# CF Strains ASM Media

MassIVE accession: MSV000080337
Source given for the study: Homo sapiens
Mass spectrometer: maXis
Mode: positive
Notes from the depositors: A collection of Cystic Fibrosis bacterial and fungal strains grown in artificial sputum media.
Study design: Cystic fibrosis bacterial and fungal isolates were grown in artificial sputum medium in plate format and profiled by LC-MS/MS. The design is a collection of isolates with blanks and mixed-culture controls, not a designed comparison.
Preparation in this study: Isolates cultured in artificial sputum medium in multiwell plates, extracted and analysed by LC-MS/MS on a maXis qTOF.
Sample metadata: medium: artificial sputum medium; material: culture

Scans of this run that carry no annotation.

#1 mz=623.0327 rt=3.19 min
ion 122.9902: 24
ion 136.0758: 23
ion 142.9502: 24
ion 171.1146: 25
ion 181.1142: 24
ion 187.1053: 22
ion 189.1048: 22
ion 200.0403: 26
ion 213.1559: 22
ion 227.9318: 26
ion 232.0678: 22
ion 244.1771: 24
ion 270.1879: 24
ion 300.1263: 23
ion 331.7063: 25
ion 351.9593: 51
ion 354.2143: 22
ion 357.1759: 26
ion 371.1615: 24
ion 371.7630: 23
ion 413.9852: 26
ion 414.0256: 22
ion 415.9715: 27
ion 455.9943: 31
ion 460.0625: 23
ion 474.0195: 24
ion 475.9981: 59
ion 477.9846: 45
ion 521.2614: 23
ion 525.3060: 23
ion 540.0060: 96
ion 558.0186: 31
ion 576.2402: 23
ion 602.0177: 23
ion 621.4224: 26
ion 623.0269: 100

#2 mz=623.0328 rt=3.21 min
ion 120.0823: 19
ion 121.0689: 22
ion 127.0419: 20
ion 131.1091: 23
ion 159.0816: 23
ion 165.0842: 22
ion 188.1037: 21
ion 211.1409: 23
ion 229.1158: 20
ion 244.2052: 20
ion 246.1100: 21
ion 255.0365: 20
ion 274.1166: 24
ion 274.9423: 21
ion 275.1147: 21
ion 291.9490: 22
ion 304.2039: 26
ion 310.1789: 21
ion 352.1971: 20
ion 378.2108: 20
ion 393.9763: 24
ion 419.1379: 20
ion 432.6877: 21
ion 455.9904: 24
ion 456.0382: 21
ion 476.9890: 19
ion 477.9880: 37
ion 495.9991: 22
ion 521.1550: 22
ion 531.1909: 21
ion 540.0045: 53
ion 542.0132: 21
ion 558.0206: 43
ion 579.3320: 22
ion 619.9622: 21
ion 623.0315: 100

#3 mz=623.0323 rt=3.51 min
ion 118.0887: 31
ion 136.0737: 38
ion 167.0796: 37
ion 186.9657: 38
ion 189.1273: 31
ion 214.1263: 31
ion 226.1137: 31
ion 229.1578: 29
ion 229.9860: 36
ion 254.9506: 29
ion 256.1263: 30
ion 258.1089: 34
ion 270.0081: 31
ion 299.1972: 28
ion 321.6966: 43
ion 339.0853: 32
ion 341.2260: 32
ion 352.0103: 29
ion 353.9486: 30
ion 358.2925: 29
ion 369.2605: 37
ion 371.1461: 30
ion 393.9671: 67
ion 395.9610: 36
ion 415.9646: 43
ion 443.1866: 28
ion 469.1716: 29
ion 475.9897: 49
ion 477.9879: 40
ion 478.0398: 32
ion 540.0048: 81
ion 540.9798: 33
ion 541.2202: 30
ion 558.0150: 100
ion 613.2532: 31
ion 623.0340: 96

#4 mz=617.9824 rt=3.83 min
ion 86.0798: 39
ion 104.0553: 71
ion 116.0754: 50
ion 120.0851: 83
ion 122.0286: 42
ion 133.1080: 39
ion 136.0777: 40
ion 151.1376: 39
ion 155.1248: 47
ion 167.0820: 38
ion 182.1400: 39
ion 221.1552: 41
ion 233.1049: 43
ion 236.1400: 38
ion 244.1533: 50
ion 261.0969: 40
ion 264.1152: 49
ion 267.1314: 39
ion 271.0932: 43
ion 272.1254: 44
ion 272.1483: 48
ion 289.1431: 46
ion 316.1514: 41
ion 341.1766: 100
ion 359.1395: 41
ion 363.6930: 46
ion 364.1860: 46
ion 405.1986: 42
ion 418.2628: 53
ion 419.7261: 41
ion 420.2164: 43
ion 437.2348: 43
ion 490.1058: 39
ion 500.2218: 41
ion 518.2993: 65
ion 614.2770: 43

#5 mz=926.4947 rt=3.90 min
ion 80.9522: 18
ion 120.0844: 15
ion 173.1304: 13
ion 187.1179: 14
ion 273.1397: 12
ion 301.1257: 15
ion 341.1785: 13
ion 341.2226: 12
ion 353.1747: 12
ion 374.2198: 11
ion 398.1751: 12
ion 421.2481: 17
ion 428.2001: 14
ion 454.3031: 13
ion 455.2569: 12
ion 472.2335: 12
ion 484.2355: 15
ion 545.2416: 15
ion 574.2756: 13
ion 574.7234: 15
ion 612.2885: 11
ion 616.0325: 14
ion 616.2693: 12
ion 654.3539: 12
ion 654.3997: 11
ion 682.3869: 15
ion 683.3931: 26
ion 790.3140: 14
ion 810.7409: 13
ion 870.6794: 12
ion 890.4338: 14
ion 910.2899: 12
ion 922.0104: 100
ion 923.0195: 67
ion 924.0077: 30
ion 926.4954: 49

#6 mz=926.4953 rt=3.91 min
ion 102.0436: 11
ion 169.1414: 13
ion 247.9280: 12
ion 265.0692: 13
ion 277.1161: 11
ion 290.0938: 15
ion 294.1848: 11
ion 301.1291: 13
ion 307.1158: 14
ion 356.1553: 15
ion 373.1784: 13
ion 399.0284: 13
ion 424.4692: 11
ion 455.2687: 16
ion 484.6818: 16
ion 487.0435: 11
ion 518.9739: 21
ion 530.2820: 25
ion 555.3464: 13
ion 571.3354: 15
ion 583.3129: 16
ion 669.3066: 13
ion 682.3940: 30
ion 683.3939: 28
ion 736.4115: 14
ion 741.3069: 12
ion 757.8349: 14
ion 761.3851: 12
ion 808.4446: 16
ion 811.4146: 11
ion 828.4197: 13
ion 897.4946: 12
ion 922.0066: 100
ion 923.0135: 60
ion 924.4022: 14
ion 926.5020: 40

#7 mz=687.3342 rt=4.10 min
ion 94.0502: 9
ion 124.0397: 8
ion 157.0498: 8
ion 159.0942: 8
ion 164.9310: 8
ion 207.1051: 11
ion 217.0839: 25
ion 229.1547: 100
ion 230.1572: 8
ion 274.0838: 7
ion 284.1426: 7
ion 288.1227: 9
ion 304.1624: 10
ion 343.2046: 22
ion 403.2611: 7
ion 423.2209: 9
ion 428.2172: 13
ion 440.2451: 33
ion 441.2499: 16
ion 442.2503: 11
ion 449.2506: 8
ion 468.2039: 7
ion 500.2184: 7
ion 506.7975: 8
ion 534.2159: 12
ion 553.7650: 7
ion 555.3398: 8
ion 579.2844: 8
ion 584.8475: 7
ion 593.2469: 8
ion 596.0050: 9
ion 601.2776: 8
ion 619.2889: 8
ion 666.2923: 9
ion 670.3417: 7
ion 685.3572: 7

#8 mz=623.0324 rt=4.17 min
ion 86.0761: 26
ion 86.0982: 44
ion 104.0573: 25
ion 124.0970: 22
ion 147.0768: 27
ion 147.1732: 24
ion 206.9674: 24
ion 228.1326: 22
ion 245.9337: 27
ion 253.0749: 21
ion 266.1544: 21
ion 267.9377: 23
ion 269.9426: 22
ion 287.1388: 25
ion 334.1942: 27
ion 338.1852: 24
ion 349.9618: 23
ion 353.9525: 24
ion 355.9069: 26
ion 357.0215: 22
ion 366.1280: 21
ion 385.2904: 23
ion 393.9746: 32
ion 415.9725: 24
ion 435.9804: 24
ion 438.7907: 22
ion 447.9319: 22
ion 466.5528: 22
ion 474.9976: 21
ion 475.9946: 63
ion 477.9944: 81
ion 494.0189: 26
ion 540.0051: 52
ion 541.0179: 22
ion 598.7488: 22
ion 623.0311: 100

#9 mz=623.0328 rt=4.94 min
ion 77.9948: 20
ion 110.0709: 12
ion 143.1189: 19
ion 163.0115: 13
ion 189.9866: 14
ion 215.1805: 12
ion 216.1409: 15
ion 229.1456: 18
ion 233.9884: 13
ion 241.9208: 14
ion 244.1707: 13
ion 269.9492: 12
ion 269.9949: 14
ion 289.9408: 26
ion 291.9486: 17
ion 315.9571: 14
ion 324.2005: 15
ion 325.2178: 16
ion 357.1606: 14
ion 373.9659: 14
ion 395.9726: 15
ion 413.9758: 16
ion 414.9763: 15
ion 433.9638: 17
ion 455.9808: 24
ion 457.9863: 14
ion 475.9995: 13
ion 477.9855: 38
ion 482.2908: 14
ion 530.3429: 14
ion 540.0053: 52
ion 541.0089: 22
ion 558.0212: 23
ion 573.3660: 16
ion 600.3406: 12
ion 623.0308: 100

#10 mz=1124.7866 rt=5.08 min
ion 187.9673: 13
ion 188.0927: 9
ion 197.1297: 7
ion 207.0963: 8
ion 253.1067: 8
ion 266.1416: 11
ion 284.2059: 10
ion 285.1450: 8
ion 320.1653: 13
ion 323.0921: 10
ion 441.1677: 7
ion 442.8101: 9
ion 480.9300: 8
ion 542.9001: 9
ion 556.5417: 8
ion 560.8973: 10
ion 562.4991: 8
ion 564.8856: 9
ion 570.3477: 7
ion 581.1702: 9
ion 582.8756: 56
ion 583.8737: 18
ion 584.8772: 100
ion 585.8825: 18
ion 586.8787: 33
ion 587.8802: 17
ion 587.9708: 8
ion 614.3120: 8
ion 638.2990: 9
ion 675.3630: 8
ion 747.3870: 9
ion 781.3260: 7
ion 798.4548: 11
ion 854.8312: 10
ion 1010.4331: 9
ion 1022.5062: 9

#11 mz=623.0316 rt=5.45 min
ion 125.9909: 16
ion 188.1009: 16
ion 197.1409: 19
ion 235.1272: 15
ion 267.9510: 17
ion 279.9958: 16
ion 280.1256: 15
ion 290.9206: 16
ion 291.9386: 16
ion 351.9637: 16
ion 352.9508: 15
ion 353.9594: 29
ion 361.7398: 19
ion 393.9678: 32
ion 398.8300: 15
ion 409.1620: 27
ion 409.2142: 15
ion 412.8655: 17
ion 413.9750: 15
ion 414.9563: 20
ion 424.6619: 15
ion 436.0431: 19
ion 455.9817: 23
ion 467.9066: 16
ion 475.9980: 42
ion 476.9998: 19
ion 477.9872: 31
ion 480.5421: 17
ion 480.6772: 22
ion 540.0051: 56
ion 541.0954: 16
ion 558.0116: 26
ion 603.5060: 18
ion 620.1444: 18
ion 621.0358: 16
ion 623.0322: 100

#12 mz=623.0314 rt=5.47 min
ion 125.9975: 24
ion 129.1045: 19
ion 176.0141: 16
ion 187.0580: 18
ion 187.9508: 22
ion 190.9714: 19
ion 197.1352: 27
ion 248.9179: 19
ion 288.1738: 21
ion 289.9481: 29
ion 292.9854: 20
ion 293.9287: 19
ion 331.9450: 34
ion 337.1040: 19
ion 337.2099: 18
ion 382.7001: 18
ion 383.1500: 27
ion 406.9932: 23
ion 415.9750: 17
ion 417.0359: 16
ion 417.9864: 18
ion 425.1655: 22
ion 441.1841: 23
ion 455.9903: 20
ion 475.9962: 24
ion 477.9898: 18
ion 493.0013: 21
ion 503.7001: 18
ion 505.2971: 18
ion 539.3209: 17
ion 540.0070: 100
ion 541.0046: 47
ion 542.0102: 17
ion 558.0132: 49
ion 607.7763: 19
ion 623.0388: 67

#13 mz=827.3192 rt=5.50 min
ion 115.0412: 13
ion 120.0843: 11
ion 164.9307: 13
ion 166.0866: 11
ion 173.0911: 9
ion 182.9000: 12
ion 213.1586: 12
ion 221.1552: 13
ion 233.1621: 8
ion 245.1936: 11
ion 246.9866: 10
ion 249.0779: 11
ion 251.1464: 10
ion 270.0994: 10
ion 283.1143: 10
ion 306.7639: 12
ion 308.9508: 9
ion 387.1891: 8
ion 423.8959: 7
ion 425.1560: 100
ion 426.1551: 18
ion 489.1337: 9
ion 496.9240: 11
ion 497.2919: 12
ion 508.8930: 11
ion 540.2491: 8
ion 602.1293: 10
ion 648.6355: 7
ion 665.5010: 12
ion 668.9772: 9
ion 678.8800: 9
ion 698.5938: 7
ion 713.5257: 7
ion 717.8545: 7
ion 729.0020: 12
ion 769.0170: 7

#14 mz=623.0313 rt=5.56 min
ion 74.0452: 27
ion 101.0740: 22
ion 123.9974: 21
ion 136.0643: 21
ion 154.0818: 23
ion 227.9915: 24
ion 245.8726: 19
ion 249.1249: 18
ion 268.0419: 19
ion 268.9865: 20
ion 289.9390: 39
ion 291.8637: 19
ion 292.9310: 25
ion 294.9827: 23
ion 331.9556: 21
ion 333.9653: 27
ion 349.9543: 21
ion 362.0647: 18
ion 371.9581: 24
ion 393.9720: 49
ion 426.9791: 23
ion 455.9832: 19
ion 467.1369: 20
ion 473.9974: 19
ion 475.9913: 39
ion 477.9864: 33
ion 478.9743: 28
ion 483.0157: 23
ion 540.0067: 100
ion 541.0154: 28
ion 558.0093: 31
ion 559.0261: 19
ion 615.0606: 21
ion 620.4343: 19
ion 621.4177: 98
ion 623.0316: 49

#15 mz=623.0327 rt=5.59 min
ion 115.0370: 13
ion 142.9525: 12
ion 170.8545: 11
ion 221.1493: 9
ion 224.8837: 13
ion 227.1639: 12
ion 337.1077: 10
ion 351.3018: 14
ion 379.1154: 9
ion 393.9657: 10
ion 409.1898: 9
ion 418.7792: 10
ion 439.8074: 9
ion 471.0850: 9
ion 475.9990: 9
ion 499.0844: 9
ion 512.1448: 10
ion 516.5719: 10
ion 526.6048: 14
ion 534.1721: 11
ion 536.2094: 13
ion 538.1167: 9
ion 539.7642: 10
ion 540.0140: 26
ion 541.0719: 13
ion 558.0242: 10
ion 560.6522: 11
ion 569.0805: 10
ion 577.0225: 10
ion 602.0269: 9
ion 611.7769: 10
ion 619.4116: 11
ion 620.4460: 13
ion 621.4185: 100
ion 621.5090: 18
ion 623.0314: 69

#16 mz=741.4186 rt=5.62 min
ion 129.1024: 7
ion 131.0043: 7
ion 142.9525: 5
ion 184.1685: 6
ion 203.0569: 7
ion 229.1577: 7
ion 237.0483: 6
ion 248.1753: 7
ion 306.2699: 5
ion 330.9427: 6
ion 349.9583: 7
ion 352.9208: 6
ion 353.2309: 7
ion 355.2459: 18
ion 356.2410: 5
ion 356.2690: 9
ion 388.8064: 6
ion 409.1624: 100
ion 410.1679: 26
ion 411.1718: 5
ion 433.8292: 5
ion 435.1759: 6
ion 484.0826: 6
ion 520.8867: 5
ion 525.0052: 9
ion 548.2164: 7
ion 557.1327: 7
ion 562.2162: 5
ion 580.8587: 6
ion 591.0839: 6
ion 592.9604: 6
ion 608.8896: 6
ion 613.0295: 8
ion 627.1935: 5
ion 630.9777: 6
ion 660.9709: 8

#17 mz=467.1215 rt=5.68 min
ion 115.0414: 11
ion 131.0067: 10
ion 192.8663: 6
ion 206.9106: 6
ion 244.8704: 9
ion 259.9231: 5
ion 264.0704: 8
ion 285.1083: 10
ion 290.1415: 5
ion 298.1668: 8
ion 308.1756: 8
ion 328.9463: 10
ion 342.9804: 9
ion 376.2225: 11
ion 393.1934: 9
ion 395.1785: 7
ion 409.1621: 100
ion 410.1607: 9
ion 410.2205: 7
ion 411.1720: 10
ion 415.2928: 5
ion 432.8241: 9
ion 465.2663: 7

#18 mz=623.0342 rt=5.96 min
ion 96.9227: 24
ion 133.1011: 32
ion 152.1926: 24
ion 181.9602: 27
ion 186.9927: 33
ion 218.8701: 28
ion 245.9411: 42
ion 252.9262: 29
ion 254.9249: 26
ion 264.2735: 27
ion 268.9897: 33
ion 269.9327: 31
ion 284.2894: 27
ion 290.9338: 27
ion 310.9419: 28
ion 313.0170: 38
ion 331.9485: 27
ion 349.9691: 50
ion 374.0196: 35
ion 393.9655: 31
ion 397.0926: 24
ion 399.2743: 37
ion 413.9749: 32
ion 415.9931: 24
ion 428.9734: 24
ion 455.9888: 41
ion 456.9930: 33
ion 476.0186: 38
ion 485.3206: 25
ion 540.0073: 83
ion 540.0780: 28
ion 541.9413: 25
ion 558.0206: 71
ion 565.1229: 27
ion 602.0218: 27
ion 623.0339: 100

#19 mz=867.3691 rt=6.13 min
ion 136.0085: 5
ion 137.0235: 5
ion 204.9845: 6
ion 212.1525: 6
ion 249.1749: 5
ion 265.1627: 6
ion 310.2340: 6
ion 416.4024: 7
ion 432.9760: 6
ion 437.1636: 5
ion 437.2033: 10
ion 446.2502: 6
ion 451.2147: 6
ion 453.1670: 100
ion 453.2426: 9
ion 453.9529: 7
ion 454.1695: 32
ion 454.3998: 8
ion 455.1643: 31
ion 456.1639: 10
ion 457.1795: 5
ion 457.9194: 7
ion 498.5066: 5
ion 568.3498: 6
ion 603.5439: 5
ion 605.5576: 5
ion 607.5452: 5
ion 652.0616: 6
ion 652.7622: 6
ion 664.1830: 7
ion 674.6543: 6
ion 702.9763: 6
ion 739.1478: 8
ion 744.9254: 8
ion 809.3196: 5
ion 816.4152: 6

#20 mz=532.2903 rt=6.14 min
ion 116.0903: 10
ion 118.0934: 10
ion 119.0854: 36
ion 135.0843: 10
ion 152.9880: 10
ion 196.8615: 5
ion 202.1106: 8
ion 239.2289: 7
ion 240.0474: 8
ion 246.9895: 4
ion 263.1402: 7
ion 265.0850: 5
ion 291.1235: 7
ion 291.1947: 8
ion 293.2267: 5
ion 300.9010: 4
ion 303.1257: 5
ion 311.9731: 6
ion 326.8577: 7
ion 328.8120: 7
ion 345.1992: 8
ion 371.2181: 4
ion 373.2777: 7
ion 376.9158: 7
ion 384.9428: 8
ion 394.9167: 7
ion 395.1972: 7
ion 437.1512: 5
ion 437.1954: 100
ion 437.2551: 4
ion 438.1971: 31
ion 438.2773: 9
ion 439.2003: 5
ion 440.2071: 5
ion 451.0880: 8
ion 471.1966: 6

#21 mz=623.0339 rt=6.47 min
ion 131.0043: 22
ion 149.0215: 23
ion 185.9505: 25
ion 185.9858: 18
ion 228.9803: 17
ion 245.9383: 18
ion 254.0627: 20
ion 255.2840: 19
ion 272.1124: 26
ion 290.9341: 20
ion 294.7235: 20
ion 298.9634: 19
ion 340.9694: 18
ion 351.9527: 18
ion 353.9573: 21
ion 383.1438: 19
ion 393.9693: 30
ion 395.9728: 19
ion 427.8466: 29
ion 434.9727: 18
ion 437.2068: 19
ion 438.1792: 24
ion 442.6888: 21
ion 449.2458: 18
ion 455.9870: 38
ion 457.9774: 21
ion 476.0062: 42
ion 477.9886: 26
ion 504.4993: 18
ion 529.6155: 22
ion 540.0005: 97
ion 555.3606: 21
ion 558.0172: 62
ion 567.8723: 21
ion 621.1779: 21
ion 623.0301: 100

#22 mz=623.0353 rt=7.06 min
ion 126.0043: 16
ion 162.0941: 15
ion 254.9315: 20
ion 265.0097: 24
ion 283.0162: 22
ion 307.0706: 20
ion 310.9983: 18
ion 311.7314: 18
ion 333.9473: 18
ion 341.3058: 39
ion 342.3030: 25
ion 352.0214: 15
ion 391.9759: 16
ion 392.2554: 18
ion 393.9599: 15
ion 400.2165: 19
ion 405.6591: 15
ion 413.2613: 16
ion 413.9769: 25
ion 415.9651: 18
ion 415.9935: 29
ion 443.2558: 18
ion 444.2837: 16
ion 449.9792: 16
ion 456.9891: 19
ion 461.2593: 30
ion 462.2693: 16
ion 475.9917: 23
ion 477.9937: 33
ion 484.2312: 15
ion 540.0095: 53
ion 540.1062: 15
ion 541.0083: 28
ion 558.0099: 34
ion 590.1128: 17
ion 623.0342: 100

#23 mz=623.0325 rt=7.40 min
ion 111.0072: 32
ion 124.9378: 34
ion 125.9976: 27
ion 133.0944: 34
ion 134.8776: 35
ion 140.1525: 31
ion 150.9789: 27
ion 163.0217: 28
ion 171.1015: 27
ion 226.9694: 28
ion 242.2835: 32
ion 252.2694: 29
ion 267.9412: 27
ion 274.9281: 29
ion 296.1380: 31
ion 310.3012: 29
ion 329.0146: 29
ion 347.1823: 38
ion 354.9651: 31
ion 393.9795: 48
ion 404.2072: 31
ion 413.9943: 33
ion 426.2240: 29
ion 455.9838: 28
ion 475.9914: 43
ion 477.9925: 34
ion 481.0696: 37
ion 483.3719: 44
ion 489.6750: 44
ion 526.2863: 39
ion 528.2898: 34
ion 530.3661: 32
ion 540.0038: 68
ion 544.5133: 28
ion 602.0469: 31
ion 623.0414: 100

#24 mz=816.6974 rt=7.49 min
ion 80.9593: 8
ion 86.0963: 11
ion 133.0850: 9
ion 135.1245: 7
ion 145.0682: 7
ion 177.0969: 7
ion 184.0749: 100
ion 185.0754: 9
ion 223.0659: 10
ion 243.2891: 6
ion 287.0005: 9
ion 295.1297: 7
ion 309.0973: 10
ion 356.0754: 10
ion 368.2560: 6
ion 395.2566: 8
ion 399.1788: 6
ion 429.2739: 9
ion 469.8601: 10
ion 474.9019: 6
ion 519.1453: 7
ion 522.3706: 7
ion 546.3523: 12
ion 549.3937: 7
ion 556.1423: 9
ion 603.5393: 7
ion 621.0051: 10
ion 633.5810: 7
ion 634.6021: 10
ion 673.6150: 7
ion 675.0728: 9
ion 697.4996: 7
ion 759.5806: 8
ion 781.5472: 6
ion 813.5044: 6
ion 814.6274: 6

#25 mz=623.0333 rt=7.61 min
ion 80.9486: 24
ion 91.9396: 24
ion 116.0712: 26
ion 138.0565: 23
ion 143.9859: 31
ion 189.0890: 28
ion 204.0921: 40
ion 208.1101: 27
ion 211.9328: 34
ion 243.9347: 25
ion 246.9857: 38
ion 264.2697: 27
ion 265.2764: 28
ion 267.9541: 25
ion 270.9493: 24
ion 291.9487: 25
ion 293.2272: 25
ion 313.2705: 25
ion 319.2188: 52
ion 321.2375: 30
ion 322.7562: 25
ion 323.2242: 34
ion 325.2339: 100
ion 352.9395: 29
ion 412.0015: 27
ion 422.8571: 24
ion 474.1188: 25
ion 477.9948: 64
ion 540.0059: 81
ion 547.1230: 26
ion 558.0200: 48
ion 602.4418: 26
ion 619.4266: 26
ion 620.4368: 36
ion 621.4163: 33
ion 623.0385: 72

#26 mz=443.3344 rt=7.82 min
ion 96.9307: 9
ion 98.1045: 11
ion 102.0941: 11
ion 111.1224: 12
ion 143.1214: 9
ion 151.0717: 14
ion 158.1102: 7
ion 162.9507: 14
ion 175.0740: 8
ion 202.1064: 8
ion 227.1835: 8
ion 264.2738: 12
ion 270.9693: 4
ion 273.0774: 8
ion 281.1413: 9
ion 282.8972: 7
ion 283.0075: 5
ion 283.2710: 15
ion 284.2669: 10
ion 300.2882: 17
ion 319.1951: 7
ion 340.3255: 26
ion 341.3174: 9
ion 342.3252: 7
ion 366.3328: 8
ion 368.3406: 10
ion 383.3812: 8
ion 385.3961: 8
ion 386.0208: 10
ion 399.2390: 16
ion 426.3307: 9
ion 441.3265: 14
ion 441.3682: 5
ion 443.3360: 100

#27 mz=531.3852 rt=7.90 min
ion 149.1453: 7
ion 177.1315: 7
ion 203.1448: 8
ion 242.2890: 6
ion 262.9215: 8
ion 288.8595: 7
ion 296.1620: 6
ion 299.1663: 6
ion 305.0571: 10
ion 343.2210: 8
ion 367.2274: 5
ion 383.3306: 7
ion 420.4409: 6
ion 473.2944: 10
ion 489.4243: 6
ion 503.2054: 9
ion 520.5013: 9
ion 529.3201: 6
ion 531.3845: 100

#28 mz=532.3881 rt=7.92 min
ion 177.1340: 17
ion 186.1212: 13
ion 192.1462: 17
ion 231.1057: 12
ion 256.1930: 14
ion 280.1221: 22
ion 286.3108: 13
ion 306.9973: 18
ion 340.3181: 22
ion 349.1882: 22
ion 350.8362: 15
ion 352.7563: 17
ion 355.1573: 15
ion 359.2448: 17
ion 369.3290: 9
ion 388.1715: 15
ion 395.2174: 11
ion 404.0071: 11
ion 439.4031: 21
ion 455.3289: 21
ion 474.3004: 14
ion 474.3307: 17
ion 479.5662: 18
ion 481.2523: 14
ion 488.0528: 14
ion 488.4438: 20
ion 493.8712: 13
ion 512.3967: 18
ion 513.4232: 10
ion 521.6171: 9
ion 530.1140: 9
ion 532.3934: 100

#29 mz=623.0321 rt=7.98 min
ion 103.0621: 26
ion 126.1270: 25
ion 164.9269: 25
ion 184.0687: 26
ion 215.0551: 28
ion 233.0286: 26
ion 248.9996: 30
ion 252.2688: 28
ion 254.8204: 25
ion 264.2683: 65
ion 274.1097: 39
ion 290.9270: 33
ion 312.9434: 26
ion 319.2233: 32
ion 333.9400: 24
ion 342.3103: 26
ion 351.2535: 28
ion 351.9691: 26
ion 353.9522: 33
ion 372.9404: 27
ion 384.3781: 27
ion 393.9740: 46
ion 409.2583: 26
ion 413.9825: 28
ion 456.0037: 32
ion 475.9801: 28
ion 478.0014: 35
ion 483.3982: 32
ion 519.9842: 27
ion 540.0059: 85
ion 540.1154: 37
ion 541.0020: 26
ion 558.0120: 41
ion 610.8727: 29
ion 621.4080: 31
ion 623.0296: 100

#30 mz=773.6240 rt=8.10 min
ion 86.0982: 18
ion 92.0578: 13
ion 99.9858: 12
ion 107.0841: 14
ion 123.0562: 13
ion 125.0066: 17
ion 146.9876: 28
ion 177.1102: 15
ion 178.0585: 17
ion 184.0742: 100
ion 186.0816: 12
ion 197.2413: 12
ion 204.0835: 19
ion 244.2110: 13
ion 252.2665: 12
ion 264.2664: 51
ion 274.9692: 19
ion 328.3132: 14
ion 334.3069: 12
ion 338.3314: 16
ion 359.7046: 13
ion 361.2709: 12
ion 365.2338: 11
ion 366.1270: 12
ion 371.3335: 11
ion 457.1758: 15
ion 563.6591: 13
ion 574.5602: 25
ion 575.5461: 16
ion 576.5714: 13
ion 592.5584: 19
ion 630.5680: 12
ion 630.6129: 14
ion 713.3876: 13
ion 713.7009: 11
ion 755.6016: 12

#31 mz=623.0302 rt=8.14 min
ion 140.0651: 50
ion 151.0055: 32
ion 199.0346: 38
ion 208.0639: 35
ion 228.9047: 34
ion 235.0049: 48
ion 237.1611: 36
ion 248.1969: 34
ion 251.9344: 36
ion 253.2707: 35
ion 264.2682: 95
ion 267.9407: 33
ion 270.9917: 36
ion 331.9553: 58
ion 349.9611: 39
ion 351.9633: 40
ion 352.9352: 47
ion 357.1527: 51
ion 366.2028: 50
ion 371.9693: 33
ion 386.1723: 43
ion 393.9734: 32
ion 413.9763: 67
ion 415.9734: 46
ion 439.4144: 82
ion 458.0045: 33
ion 476.0033: 44
ion 479.0000: 33
ion 483.5002: 46
ion 491.3030: 52
ion 503.3650: 42
ion 520.2872: 34
ion 529.1755: 38
ion 540.0042: 53
ion 541.0057: 82
ion 623.0318: 100

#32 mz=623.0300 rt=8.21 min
ion 106.0500: 16
ion 125.9907: 15
ion 132.0987: 20
ion 223.9608: 16
ion 224.0262: 20
ion 240.7506: 19
ion 248.9840: 17
ion 264.2692: 59
ion 265.2722: 17
ion 290.0127: 23
ion 292.9211: 19
ion 309.9686: 19
ion 311.9348: 22
ion 330.2128: 17
ion 331.9561: 16
ion 361.3090: 17
ion 373.9701: 16
ion 374.9741: 18
ion 375.2127: 21
ion 413.9763: 22
ion 473.8983: 17
ion 477.9887: 40
ion 478.9890: 16
ion 481.3967: 17
ion 490.3087: 22
ion 499.0937: 19
ion 500.1645: 16
ion 540.0010: 100
ion 540.0631: 26
ion 540.9845: 16
ion 558.0348: 22
ion 559.0253: 18
ion 574.3964: 17
ion 620.5555: 22
ion 621.4323: 18
ion 623.0291: 32

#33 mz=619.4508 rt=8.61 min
ion 108.0841: 70
ion 164.9358: 63
ion 167.0306: 49
ion 175.1370: 73
ion 184.0736: 77
ion 227.1339: 51
ion 238.2984: 51
ion 242.2795: 69
ion 247.2429: 65
ion 252.2691: 80
ion 261.0519: 66
ion 282.2820: 69
ion 292.1082: 58
ion 301.1600: 47
ion 307.0111: 62
ion 313.2703: 50
ion 339.2827: 65
ion 366.1425: 59
ion 367.2652: 63
ion 403.8273: 70
ion 414.2193: 67
ion 454.3665: 66
ion 470.1750: 62
ion 477.3443: 73
ion 478.8134: 62
ion 479.3790: 57
ion 498.3429: 52
ion 498.3784: 53
ion 534.8982: 74
ion 574.5992: 63
ion 586.5997: 56
ion 586.8815: 59
ion 596.5571: 63
ion 601.7976: 60
ion 616.6218: 51
ion 617.5057: 100

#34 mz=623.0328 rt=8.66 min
ion 63.0885: 38
ion 139.0579: 33
ion 167.0204: 28
ion 184.0754: 49
ion 191.9617: 30
ion 212.2107: 33
ion 228.9831: 36
ion 243.2893: 31
ion 264.2715: 66
ion 265.2690: 32
ion 269.2441: 28
ion 274.1227: 40
ion 283.1511: 41
ion 291.2133: 37
ion 331.9579: 43
ion 333.9508: 30
ion 382.2647: 33
ion 386.2274: 34
ion 393.9752: 34
ion 402.2112: 37
ion 413.9712: 31
ion 414.9884: 30
ion 436.3541: 30
ion 439.4174: 43
ion 475.9947: 31
ion 477.9846: 38
ion 478.9563: 33
ion 478.9892: 40
ion 524.6406: 38
ion 540.0020: 100
ion 541.0164: 33
ion 558.1369: 44
ion 563.3194: 30
ion 620.4163: 31
ion 621.4169: 29
ion 623.0417: 69

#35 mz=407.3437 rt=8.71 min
ion 82.9442: 5
ion 98.9886: 8
ion 110.0584: 5
ion 125.0000: 5
ion 141.0741: 5
ion 141.9609: 8
ion 181.0473: 8
ion 182.0811: 13
ion 183.0909: 5
ion 184.0755: 18
ion 186.0753: 8
ion 195.1227: 6
ion 196.0930: 4
ion 199.0322: 6
ion 205.0048: 7
ion 207.9870: 4
ion 220.0424: 4
ion 225.1046: 6
ion 235.7647: 5
ion 264.2715: 23
ion 265.0985: 5
ion 265.2701: 7
ion 266.2682: 3
ion 322.8993: 7
ion 331.0116: 5
ion 342.2737: 5
ion 379.2938: 7
ion 389.3555: 3
ion 405.1070: 4
ion 407.3430: 100

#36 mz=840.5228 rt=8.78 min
ion 86.0967: 11
ion 139.0203: 9
ion 140.9654: 13
ion 146.9811: 11
ion 157.1267: 10
ion 184.0726: 100
ion 185.0727: 9
ion 186.0764: 9
ion 199.1947: 12
ion 204.0852: 19
ion 262.0615: 9
ion 281.0910: 9
ion 327.8219: 9
ion 361.0669: 9
ion 369.3748: 14
ion 429.2906: 10
ion 447.3431: 10
ion 575.5002: 11
ion 577.5266: 19
ion 578.5140: 9
ion 579.5336: 20
ion 583.6979: 11
ion 599.4999: 16
ion 617.5231: 9
ion 621.6150: 10
ion 654.6180: 9
ion 662.6309: 11
ion 686.6243: 9
ion 723.4890: 19
ion 724.5614: 9
ion 762.6193: 10
ion 781.7479: 10
ion 782.5649: 44
ion 783.5714: 17
ion 837.6932: 12
ion 838.6312: 10

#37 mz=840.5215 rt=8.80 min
ion 86.0982: 17
ion 87.0489: 15
ion 105.0472: 16
ion 109.1115: 17
ion 139.9124: 12
ion 146.9780: 14
ion 147.0141: 12
ion 184.0747: 100
ion 185.0775: 22
ion 186.0771: 22
ion 187.0852: 14
ion 204.0860: 15
ion 261.1708: 16
ion 264.2704: 14
ion 265.2763: 12
ion 370.9353: 11
ion 438.5035: 15
ion 466.5357: 12
ion 522.2983: 11
ion 528.4996: 11
ion 576.5069: 17
ion 577.5165: 20
ion 600.5013: 11
ion 604.5218: 11
ion 620.5995: 11
ion 644.6391: 15
ion 656.6352: 16
ion 666.6503: 13
ion 704.6542: 12
ion 723.4941: 18
ion 752.4432: 11
ion 779.6027: 21
ion 782.5650: 18
ion 783.5671: 41
ion 784.5743: 25
ion 836.5947: 12

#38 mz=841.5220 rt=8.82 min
ion 127.8428: 11
ion 141.1685: 14
ion 146.9869: 12
ion 176.1407: 11
ion 184.0753: 100
ion 185.0759: 10
ion 186.0876: 9
ion 204.0862: 10
ion 245.1812: 10
ion 267.2712: 10
ion 269.1300: 10
ion 349.2743: 11
ion 467.3433: 9
ion 491.3785: 10
ion 502.2736: 11
ion 509.2923: 9
ion 542.4924: 10
ion 579.5298: 12
ion 580.5434: 10
ion 642.5193: 10
ion 643.6081: 10
ion 661.6096: 10
ion 665.4037: 9
ion 679.4656: 11
ion 725.5070: 10
ion 725.5552: 17
ion 752.5306: 10
ion 756.5275: 10
ion 766.5441: 9
ion 773.5053: 10
ion 782.5595: 25
ion 783.5669: 28
ion 825.7178: 9
ion 833.4987: 10
ion 839.5626: 12
ion 841.5207: 18

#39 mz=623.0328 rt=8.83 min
ion 85.0776: 34
ion 88.0421: 31
ion 116.0840: 27
ion 149.1404: 23
ion 224.9791: 31
ion 230.1518: 27
ion 242.2900: 23
ion 247.9248: 28
ion 250.9134: 27
ion 252.2620: 33
ion 257.1420: 31
ion 264.2713: 100
ion 265.2748: 46
ion 270.0112: 30
ion 272.9787: 30
ion 282.2821: 45
ion 283.2749: 25
ion 322.1850: 23
ion 351.9627: 26
ion 356.9513: 27
ion 393.9894: 33
ion 424.1989: 26
ion 437.2391: 23
ion 453.4033: 24
ion 455.9824: 25
ion 456.9805: 26
ion 475.9966: 32
ion 528.1158: 25
ion 540.0212: 42
ion 540.9998: 27
ion 558.0117: 60
ion 563.5224: 24
ion 591.8571: 28
ion 621.3079: 39
ion 621.3738: 28
ion 623.0284: 51

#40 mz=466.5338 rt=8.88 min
ion 93.9131: 8
ion 115.0390: 6
ion 133.0827: 4
ion 137.0980: 9
ion 156.9796: 8
ion 161.0983: 7
ion 209.0601: 7
ion 213.1062: 6
ion 214.2627: 7
ion 217.0094: 13
ion 229.1484: 5
ion 231.9675: 10
ion 242.2948: 5
ion 264.2668: 10
ion 295.9015: 6
ion 311.2888: 6
ion 361.6862: 7
ion 364.9523: 6
ion 368.3399: 7
ion 370.3340: 8
ion 377.2980: 5
ion 449.2914: 5
ion 464.2367: 7
ion 464.5022: 7
ion 466.5286: 100
